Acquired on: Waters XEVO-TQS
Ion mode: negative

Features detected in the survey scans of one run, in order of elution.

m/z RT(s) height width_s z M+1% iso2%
309.469 456 1.6e6 21 - - -
88.918 456 1.5e6 50 - - -
134.439 456 1.3e6 21 - - -
288.728 456 1.1e6 13 - - -
115.296 459 6.8e6 24 - - -
114.528 459 6.1e6 24 - - -
133.927 459 5.4e6 21 - - -
133.607 459 4.4e6 11 - - -
133.799 459 4.3e6 26 - - -
114.400 459 3.0e6 18 - - -
135.079 459 2.8e6 13 - - -
331.747 459 2.5e6 16 - - -
88.726 459 2.2e6 18 - - -
89.174 459 1.9e6 21 - - -
135.143 459 1.9e6 40 - - -
288.535 459 1.8e6 16 - - -
332.067 459 1.4e6 21 - - -
135.207 459 1.4e6 24 - - -
78.674 459 1.4e6 34 - - -
154.734 459 9.9e5 18 - - -
125.540 459 9.0e5 21 - - -
158.768 459 8.5e5 21 - - -
70.991 461 2.6e6 26 - - -
134.631 464 2.6e6 16 - - -
154.862 464 2.0e6 42 - - -
154.926 464 2.0e6 29 - - -
134.695 464 1.8e6 26 - - -
217.411 464 1.6e6 42 - - -
141.353 464 1.1e6 26 - - -
121.058 466 3.2e6 34 - - -
173.236 466 1.4e6 24 - - -
128.101 466 1.3e6 24 - - -
151.085 466 1.0e6 13 - - -
164.978 469 7.1e6 29 - - -
165.170 469 6.1e6 16 - - -
164.722 469 5.5e6 16 - - -
165.298 469 4.9e6 21 - - -
164.529 469 4.7e6 16 - - -
120.866 469 3.0e6 32 - - -
60.043 469 8.4e5 21 - - -
